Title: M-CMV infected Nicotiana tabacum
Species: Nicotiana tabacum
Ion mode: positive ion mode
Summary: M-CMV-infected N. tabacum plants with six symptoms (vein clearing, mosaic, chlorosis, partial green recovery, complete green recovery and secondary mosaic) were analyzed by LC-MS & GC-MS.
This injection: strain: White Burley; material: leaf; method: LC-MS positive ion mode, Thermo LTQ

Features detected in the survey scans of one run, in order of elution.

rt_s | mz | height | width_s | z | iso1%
309 | 297.2 | 4.9e4 | 3 | - | -
309 | 335.3 | 4.1e4 | 2 | - | -
309 | 673.4 | 3.5e4 | 3 | - | -
309 | 691.6 | 1.7e4 | 2 | - | -
309 | 352.4 | 1.3e4 | 2 | - | -
309 | 617.5 | 5.6e4 | 3 | 1 | 31
309 | 612.3 | 5.5e4 | 2 | 1 | 40
309 | 966.2 | 2.3e4 | 3 | - | -
309 | 686.2 | 1.4e4 | 3 | - | -
309 | 422.3 | 1.4e4 | 2 | - | -
309 | 270.2 | 1.3e4 | 15 | - | -
310 | 553.5 | 4.5e4 | 3 | 1 | 33
310 | 443.2 | 2.9e4 | 3 | 1 | 36
310 | 941.4 | 2.1e4 | 5 | - | -
310 | 323.6 | 2.0e4 | 2 | - | -
310 | 623.7 | 1.8e4 | 3 | - | -
310 | 701.6 | 3.3e4 | 6 | - | -
310 | 930.0 | 3.2e4 | 2 | - | -
310 | 697.5 | 1.6e4 | 2 | - | -
310 | 690.3 | 1.5e4 | 3 | - | -
310 | 954.3 | 1.5e4 | 3 | - | -
310 | 616.2 | 1.4e4 | 5 | - | -
311 | 197.1 | 4.1e4 | 4 | - | -
311 | 904.2 | 3.6e4 | 5 | - | -
311 | 667.3 | 7.1e4 | 1 | 1 | 50
311 | 250.2 | 2.4e4 | 3 | - | -
311 | 336.3 | 2.0e4 | 12 | - | -
311 | 694.4 | 1.9e4 | 3 | - | -
311 | 721.8 | 1.5e4 | 3 | - | -
311 | 388.4 | 1.4e4 | 9 | - | -
311 | 226.3 | 1.3e4 | 5 | - | -
311 | 356.4 | 1.3e4 | 6 | - | -
312 | 238.2 | 4.3e4 | 2 | - | -
312 | 409.4 | 3.4e4 | 2 | - | -
312 | 699.5 | 3.1e4 | 3 | 1 | 53
312 | 229.2 | 3.1e4 | 3 | - | -
312 | 387.4 | 2.9e4 | 2 | - | -
312 | 731.6 | 2.0e4 | 2 | - | -
312 | 665.5 | 1.6e4 | 3 | - | -
312 | 717.5 | 1.6e4 | 7 | - | -
312 | 401.5 | 1.5e4 | 7 | - | -
312 | 677.3 | 1.3e4 | 3 | - | -
312 | 437.3 | 4.0e4 | 2 | - | -
312 | 529.5 | 2.5e4 | 2 | 1 | 31
312 | 469.5 | 2.3e4 | 2 | - | -
312 | 996.9 | 1.5e4 | 3 | - | -
312 | 682.2 | 7.0e4 | 3 | - | -
312 | 484.2 | 2.8e4 | 2 | - | -
312 | 370.3 | 2.2e4 | 3 | - | -
312 | 266.3 | 1.7e4 | 3 | - | -
312 | 489.5 | 1.5e4 | 3 | - | -
313 | 265.3 | 3.4e4 | 2 | - | -
313 | 369.7 | 3.1e4 | 3 | - | -
313 | 92.3 | 2.8e4 | 4 | - | -
313 | 289.2 | 2.7e4 | 3 | - | -
313 | 260.2 | 2.1e4 | 4 | - | -
313 | 368.5 | 2.1e4 | 5 | - | -
313 | 407.4 | 1.7e4 | 6 | - | -
313 | 983.1 | 1.8e4 | 2 | - | -
313 | 828.3 | 1.7e4 | 2 | - | -
313 | 765.5 | 1.6e4 | 3 | - | -
313 | 721.4 | 1.5e4 | 4 | - | -
313 | 975.8 | 1.3e4 | 4 | - | -
314 | 727.1 | 7.0e4 | 2 | - | -
314 | 457.1 | 4.6e4 | 2 | 1 | 36
314 | 379.4 | 3.0e4 | 4 | - | -
314 | 578.9 | 1.7e4 | 2 | - | -
314 | 884.6 | 1.5e4 | 3 | - | -
314 | 927.9 | 1.4e4 | 6 | - | -
314 | 931.9 | 1.4e4 | 8 | 1 | 71
314 | 375.2 | 3.5e4 | 2 | - | -
314 | 903.5 | 2.8e4 | 4 | - | -
314 | 369.2 | 2.6e4 | 2 | - | -
314 | 534.6 | 2.2e4 | 2 | - | -
314 | 608.5 | 1.6e4 | 6 | - | -
314 | 381.4 | 1.5e4 | 4 | - | -
314 | 344.3 | 5.0e4 | 3 | - | -
314 | 992.0 | 4.3e4 | 2 | - | -
314 | 683.2 | 3.5e4 | 6 | - | -
314 | 383.2 | 3.4e4 | 2 | - | -
314 | 793.4 | 2.2e4 | 4 | - | -
314 | 650.4 | 1.7e4 | 4 | - | -
314 | 835.9 | 1.6e4 | 4 | - | -
314 | 403.2 | 1.5e4 | 2 | - | -
314 | 420.5 | 1.5e4 | 2 | - | -
314 | 893.8 | 1.4e4 | 6 | - | -
315 | 321.6 | 5.8e4 | 2 | - | -
315 | 355.2 | 5.6e4 | 4 | - | -
315 | 683.6 | 3.9e4 | 4 | - | -
315 | 335.4 | 3.3e4 | 2 | - | -
315 | 623.8 | 3.3e4 | 1 | - | -
315 | 358.4 | 2.7e4 | 2 | - | -
315 | 991.4 | 2.6e4 | 3 | - | -
315 | 901.5 | 2.1e4 | 3 | - | -
315 | 954.7 | 2.1e4 | 3 | - | -
315 | 483.4 | 1.9e4 | 5 | - | -
315 | 644.6 | 1.8e4 | 4 | - | -
315 | 243.2 | 1.6e4 | 6 | - | -
315 | 382.3 | 1.5e4 | 4 | - | -
315 | 990.5 | 1.3e4 | 4 | - | -
315 | 985.0 | 1.3e4 | 3 | - | -
315 | 235.2 | 7.2e4 | 3 | - | -
315 | 294.2 | 6.2e4 | 2 | - | -
315 | 904.4 | 4.3e4 | 3 | - | -
315 | 122.3 | 2.7e4 | 5 | - | -
315 | 246.2 | 2.3e4 | 2 | - | -
315 | 877.8 | 2.0e4 | 10 | - | -
315 | 919.0 | 1.8e4 | 5 | - | -
315 | 300.3 | 1.4e4 | 3 | - | -
315 | 536.4 | 1.4e4 | 6 | - | -
315 | 451.4 | 1.4e4 | 3 | - | -
315 | 433.5 | 1.3e4 | 4 | - | -
315 | 629.5 | 1.3e4 | 5 | - | -
315 | 888.6 | 1.3e4 | 3 | - | -
316 | 879.6 | 4.9e4 | 9 | - | -
316 | 729.5 | 4.7e4 | 2 | 1 | 62
316 | 856.5 | 3.4e4 | 5 | - | -
316 | 293.4 | 3.4e4 | 2 | - | -
316 | 607.6 | 2.5e4 | 9 | - | -
316 | 724.4 | 2.4e4 | 3 | 1 | 66
316 | 902.2 | 2.2e4 | 3 | - | -
316 | 299.4 | 2.2e4 | 2 | - | -
316 | 858.6 | 1.3e4 | 7 | - | -
316 | 696.3 | 7.1e4 | 3 | 1 | 63
316 | 356.2 | 4.2e4 | 2 | - | -
316 | 904.0 | 3.8e4 | 6 | 1 | 73
316 | 992.7 | 2.7e4 | 6 | - | -
316 | 695.4 | 1.9e4 | 3 | - | -
316 | 677.8 | 1.9e4 | 5 | - | -
316 | 478.6 | 1.7e4 | 2 | - | -
316 | 927.6 | 1.5e4 | 6 | - | -
316 | 739.2 | 1.5e4 | 4 | - | -
316 | 308.2 | 1.3e4 | 2 | - | -
316 | 262.2 | 2.2e4 | 6 | - | -
316 | 307.2 | 2.2e4 | 4 | - | -
316 | 384.3 | 1.8e4 | 7 | - | -
316 | 283.3 | 1.7e4 | 3 | - | -
316 | 676.6 | 1.5e4 | 4 | - | -
316 | 853.3 | 1.4e4 | 3 | - | -
317 | 337.4 | 3.5e4 | 7 | - | -
317 | 718.1 | 3.1e4 | 2 | - | -
317 | 906.1 | 3.0e4 | 9 | - | -
317 | 766.3 | 2.6e4 | 9 | - | -
317 | 723.6 | 2.6e4 | 3 | - | -
317 | 882.7 | 2.2e4 | 6 | - | -
317 | 354.4 | 1.7e4 | 12 | - | -
317 | 931.0 | 1.5e4 | 3 | - | -
317 | 259.3 | 1.4e4 | 3 | - | -
317 | 263.3 | 2.4e4 | 2 | - | -
317 | 674.7 | 2.0e4 | 2 | - | -
317 | 718.5 | 1.4e4 | 5 | - | -
318 | 159.0 | 4.3e4 | 10 | - | -
318 | 332.2 | 4.2e4 | 2 | - | -
318 | 642.9 | 4.0e4 | 5 | 1 | 44
318 | 105.1 | 3.7e4 | 5 | - | -
318 | 675.5 | 2.7e4 | 6 | - | -
318 | 389.5 | 2.6e4 | 2 | - | -
318 | 906.6 | 2.2e4 | 5 | - | -
318 | 179.4 | 1.7e4 | 4 | - | -
318 | 877.1 | 1.7e4 | 3 | - | -
318 | 682.1 | 1.6e4 | 4 | - | -
318 | 961.7 | 1.6e4 | 5 | 1 | 44
318 | 680.3 | 1.5e4 | 3 | - | -
318 | 919.8 | 1.5e4 | 3 | - | -
318 | 827.6 | 1.5e4 | 4 | - | -
318 | 264.2 | 1.4e4 | 10 | - | -
318 | 960.8 | 1.4e4 | 3 | - | -
318 | 526.7 | 5.1e4 | 3 | 1 | 41
318 | 706.1 | 3.7e4 | 4 | - | -
318 | 905.0 | 3.1e4 | 6 | - | -
318 | 857.7 | 2.1e4 | 6 | - | -
318 | 864.1 | 1.9e4 | 4 | - | -
318 | 996.6 | 1.7e4 | 5 | - | -
318 | 193.2 | 1.7e4 | 7 | - | -
318 | 898.9 | 1.5e4 | 2 | - | -
318 | 610.4 | 1.4e4 | 12 | - | -
318 | 636.5 | 1.4e4 | 7 | - | -
318 | 834.7 | 1.3e4 | 5 | - | -
318 | 743.5 | 4.9e4 | 2 | 1 | 43
318 | 527.6 | 2.1e4 | 3 | - | -
318 | 255.4 | 1.9e4 | 4 | - | -
319 | 277.3 | 6.3e4 | 2 | - | -
319 | 317.3 | 5.2e4 | 2 | 1 | 26
319 | 311.3 | 4.0e4 | 3 | - | -
319 | 599.2 | 3.7e4 | 2 | - | -
319 | 618.5 | 3.5e4 | 3 | - | -
319 | 638.2 | 3.2e4 | 5 | - | -
319 | 284.2 | 3.2e4 | 1 | - | -
319 | 605.1 | 2.8e4 | 2 | - | -
319 | 853.7 | 2.1e4 | 5 | - | -
319 | 440.4 | 1.6e4 | 7 | - | -
319 | 582.6 | 1.6e4 | 4 | - | -
319 | 848.6 | 1.6e4 | 2 | - | -
319 | 685.4 | 1.3e4 | 8 | - | -
319 | 915.9 | 1.3e4 | 7 | - | -
319 | 368.8 | 2.8e4 | 3 | - | -
319 | 622.6 | 1.9e4 | 7 | - | -
319 | 644.9 | 1.9e4 | 4 | - | -
319 | 407.3 | 1.5e4 | 2 | - | -
319 | 567.3 | 1.4e4 | 7 | - | -
319 | 614.7 | 1.3e4 | 4 | - | -
319 | 993.5 | 1.3e4 | 2 | - | -
320 | 309.5 | 2.8e4 | 3 | - | -
320 | 441.2 | 2.3e4 | 3 | - | -
320 | 935.6 | 2.2e4 | 3 | - | -
320 | 378.3 | 2.0e4 | 6 | - | -
320 | 623.5 | 1.9e4 | 3 | - | -
320 | 149.1 | 1.4e4 | 5 | - | -
320 | 606.8 | 1.4e4 | 2 | - | -
320 | 571.8 | 5.8e4 | 1 | - | -
320 | 878.3 | 2.3e4 | 10 | - | -
320 | 615.6 | 1.6e4 | 8 | - | -
320 | 139.1 | 1.5e4 | 3 | - | -
320 | 976.5 | 1.3e4 | 8 | - | -
321 | 306.2 | 4.4e4 | 2 | - | -
321 | 859.7 | 2.7e4 | 10 | - | -
321 | 882.2 | 2.6e4 | 4 | - | -
321 | 673.7 | 2.6e4 | 2 | - | -
321 | 856.8 | 2.2e4 | 5 | - | -
321 | 616.0 | 1.9e4 | 10 | - | -
321 | 687.5 | 1.6e4 | 6 | - | -
321 | 932.6 | 1.6e4 | 4 | - | -
321 | 616.7 | 1.5e4 | 8 | - | -
321 | 991.6 | 1.4e4 | 3 | - | -
321 | 347.4 | 2.0e4 | 3 | - | -
321 | 877.2 | 1.9e4 | 1 | - | -
321 | 282.2 | 1.7e4 | 8 | - | -
321 | 368.4 | 1.4e4 | 6 | - | -
321 | 776.0 | 1.4e4 | 5 | - | -
322 | 421.4 | 4.8e4 | 3 | 1 | 29
322 | 737.7 | 2.5e4 | 2 | 1 | 61
322 | 997.6 | 1.8e4 | 6 | 1 | 67
322 | 211.2 | 1.4e4 | 12 | - | -
322 | 839.4 | 1.3e4 | 6 | - | -
322 | 767.7 | 3.2e4 | 3 | - | -
322 | 265.3 | 2.5e4 | 3 | - | -
322 | 276.2 | 2.4e4 | 6 | - | -
322 | 930.6 | 2.0e4 | 5 | - | -
322 | 195.2 | 1.7e4 | 6 | - | -
322 | 363.2 | 1.7e4 | 3 | - | -
322 | 641.6 | 1.4e4 | 5 | - | -
322 | 852.5 | 1.4e4 | 4 | - | -
322 | 879.6 | 5.5e4 | 4 | - | -
322 | 550.9 | 4.5e4 | 3 | - | -
322 | 349.4 | 2.1e4 | 5 | - | -
322 | 365.4 | 1.9e4 | 3 | - | -
323 | 409.5 | 5.9e4 | 3 | 1 | 28
323 | 965.9 | 5.7e4 | 6 | 1 | 72
323 | 903.7 | 3.1e4 | 3 | - | -
323 | 314.2 | 2.8e4 | 3 | - | -
323 | 423.3 | 2.7e4 | 4 | - | -
323 | 319.3 | 2.5e4 | 4 | - | -
323 | 639.6 | 2.4e4 | 14 | - | -
323 | 705.8 | 1.3e4 | 4 | - | -
323 | 322.3 | 7.1e4 | 2 | - | -
323 | 294.7 | 4.1e4 | 3 | - | -
323 | 369.3 | 4.1e4 | 2 | - | -
323 | 903.1 | 2.8e4 | 19 | - | -
323 | 315.3 | 2.5e4 | 3 | - | -
323 | 313.4 | 2.5e4 | 6 | - | -
323 | 385.5 | 2.2e4 | 6 | - | -
323 | 388.3 | 2.2e4 | 2 | - | -
323 | 308.2 | 2.2e4 | 5 | - | -
323 | 792.4 | 2.1e4 | 7 | - | -
323 | 848.7 | 2.0e4 | 2 | - | -
323 | 264.3 | 2.0e4 | 3 | - | -
323 | 832.6 | 1.8e4 | 3 | - | -
323 | 925.5 | 1.5e4 | 3 | - | -
323 | 924.5 | 1.4e4 | 6 | - | -
323 | 944.9 | 1.3e4 | 4 | - | -
324 | 853.5 | 3.6e4 | 2 | - | -
324 | 834.8 | 3.2e4 | 6 | - | -
324 | 395.4 | 3.0e4 | 2 | - | -
324 | 719.6 | 2.2e4 | 6 | - | -
324 | 637.7 | 2.1e4 | 3 | - | -
324 | 275.4 | 2.1e4 | 6 | - | -
324 | 230.3 | 2.0e4 | 5 | - | -
324 | 715.5 | 1.9e4 | 3 | - | -
324 | 824.8 | 1.7e4 | 3 | - | -
324 | 352.3 | 1.6e4 | 7 | - | -
324 | 160.2 | 1.5e4 | 4 | - | -
324 | 828.0 | 1.4e4 | 3 | - | -
324 | 676.7 | 1.3e4 | 7 | - | -
324 | 938.0 | 1.3e4 | 3 | - | -
324 | 383.5 | 4.2e4 | 2 | 1 | 23
324 | 390.4 | 3.2e4 | 2 | - | -
324 | 506.2 | 2.9e4 | 2 | - | -
324 | 419.3 | 2.3e4 | 3 | - | -
324 | 817.8 | 2.1e4 | 13 | - | -
324 | 957.9 | 1.8e4 | 6 | - | -
324 | 599.4 | 1.8e4 | 8 | - | -
324 | 716.5 | 1.7e4 | 6 | - | -
324 | 259.2 | 1.3e4 | 7 | - | -
324 | 633.5 | 6.3e4 | 4 | - | -
324 | 717.5 | 5.3e4 | 2 | 1 | 53
324 | 632.5 | 5.2e4 | 5 | - | -
324 | 766.3 | 4.0e4 | 4 | - | -
324 | 960.4 | 4.0e4 | 4 | 1 | 60
324 | 206.2 | 3.6e4 | 2 | - | -
324 | 862.8 | 3.6e4 | 4 | - | -
324 | 541.5 | 3.0e4 | 2 | - | -
324 | 582.8 | 2.9e4 | 2 | - | -
324 | 927.8 | 2.9e4 | 2 | 1 | 65
324 | 403.4 | 2.8e4 | 4 | - | -
324 | 215.3 | 2.6e4 | 3 | - | -
324 | 712.4 | 2.6e4 | 2 | 1 | 53
324 | 392.3 | 2.5e4 | 3 | - | -
324 | 179.1 | 2.2e4 | 2 | - | -
324 | 425.3 | 2.1e4 | 3 | - | -
324 | 233.3 | 2.0e4 | 2 | - | -
324 | 340.4 | 1.7e4 | 5 | - | -
324 | 922.5 | 1.5e4 | 7 | - | -
324 | 912.9 | 1.4e4 | 5 | - | -
324 | 714.4 | 1.3e4 | 6 | - | -
325 | 558.7 | 4.8e4 | 2 | - | -
325 | 576.7 | 4.4e4 | 3 | - | -
325 | 853.9 | 4.1e4 | 11 | 1 | 78
325 | 877.7 | 3.5e4 | 5 | 1 | 68
325 | 231.3 | 2.8e4 | 2 | - | -
325 | 628.0 | 2.3e4 | 3 | - | -
325 | 945.8 | 1.8e4 | 7 | 1 | 84
325 | 408.5 | 1.8e4 | 4 | - | -
325 | 682.0 | 1.6e4 | 2 | - | -
325 | 406.3 | 1.5e4 | 4 | - | -
325 | 631.1 | 5.1e4 | 2 | - | -
325 | 629.1 | 4.6e4 | 1 | - | -
325 | 601.5 | 3.3e4 | 2 | - | -
325 | 905.2 | 3.3e4 | 7 | 1 | 73
325 | 602.6 | 2.6e4 | 2 | - | -
325 | 967.9 | 1.7e4 | 8 | - | -
325 | 189.2 | 1.4e4 | 18 | - | -
326 | 540.5 | 3.6e4 | 2 | - | -
326 | 297.2 | 3.3e4 | 3 | - | -
326 | 675.7 | 1.9e4 | 3 | - | -
326 | 479.3 | 1.9e4 | 3 | - | -
326 | 608.5 | 1.7e4 | 4 | - | -
326 | 624.8 | 1.6e4 | 4 | - | -
326 | 574.9 | 1.4e4 | 2 | - | -
326 | 300.2 | 4.5e4 | 6 | - | -
326 | 737.7 | 2.6e4 | 3 | - | -
326 | 960.0 | 2.3e4 | 3 | - | -
326 | 409.4 | 2.0e4 | 4 | - | -
326 | 818.8 | 1.7e4 | 11 | - | -
326 | 664.7 | 1.6e4 | 3 | - | -
326 | 937.0 | 1.6e4 | 2 | - | -
326 | 257.4 | 1.5e4 | 2 | - | -
326 | 949.0 | 1.5e4 | 7 | - | -
326 | 815.2 | 1.5e4 | 4 | - | -
326 | 476.4 | 1.5e4 | 3 | - | -
326 | 690.4 | 1.4e4 | 3 | - | -
327 | 345.4 | 4.6e4 | 2 | - | -
327 | 882.5 | 3.5e4 | 7 | - | -
327 | 860.7 | 3.4e4 | 4 | - | -
327 | 286.4 | 2.7e4 | 5 | - | -
327 | 732.4 | 1.8e4 | 8 | - | -
327 | 843.8 | 1.6e4 | 5 | - | -
327 | 663.8 | 1.6e4 | 4 | - | -
327 | 605.3 | 4.9e4 | 3 | - | -
327 | 531.7 | 4.4e4 | 2 | - | -
327 | 819.8 | 3.6e4 | 3 | - | -
327 | 902.7 | 3.5e4 | 3 | - | -
327 | 672.8 | 2.2e4 | 4 | - | -
327 | 925.9 | 1.9e4 | 9 | - | -
327 | 390.4 | 1.9e4 | 4 | - | -
327 | 941.7 | 1.8e4 | 3 | 1 | 70
327 | 883.8 | 1.6e4 | 6 | - | -
327 | 835.8 | 3.4e4 | 8 | - | -
327 | 122.2 | 2.7e4 | 3 | - | -
327 | 353.4 | 2.6e4 | 3 | - | -
327 | 902.1 | 2.4e4 | 5 | - | -
327 | 828.0 | 2.1e4 | 3 | - | -
327 | 258.3 | 1.7e4 | 4 | - | -
327 | 961.7 | 1.5e4 | 3 | 1 | 80
327 | 847.5 | 1.3e4 | 3 | - | -
327 | 613.4 | 1.3e4 | 5 | - | -
328 | 795.7 | 7.0e4 | 2 | 1 | 49
328 | 518.5 | 3.5e4 | 2 | - | -
328 | 758.2 | 1.7e4 | 5 | - | -
328 | 826.9 | 1.6e4 | 4 | - | -
328 | 270.2 | 1.4e4 | 2 | - | -
328 | 367.3 | 6.3e4 | 3 | - | -
328 | 696.3 | 5.5e4 | 4 | - | -
328 | 863.8 | 5.2e4 | 5 | 1 | 57
328 | 332.3 | 4.4e4 | 2 | - | -
328 | 269.3 | 3.1e4 | 2 | - | -
328 | 368.3 | 2.8e4 | 2 | - | -
328 | 719.7 | 2.8e4 | 4 | - | -
328 | 751.7 | 2.7e4 | 2 | 1 | 42
328 | 759.0 | 2.6e4 | 2 | - | -
328 | 366.5 | 1.8e4 | 6 | - | -
328 | 883.4 | 1.8e4 | 8 | - | -
328 | 219.1 | 1.8e4 | 2 | - | -
328 | 691.7 | 1.7e4 | 2 | - | -
328 | 924.7 | 1.6e4 | 3 | - | -
328 | 926.9 | 1.6e4 | 2 | - | -
328 | 616.5 | 1.6e4 | 7 | - | -
328 | 831.9 | 1.5e4 | 3 | - | -
328 | 343.4 | 1.4e4 | 13 | - | -
328 | 830.3 | 1.3e4 | 2 | - | -
329 | 321.4 | 6.4e4 | 4 | - | -
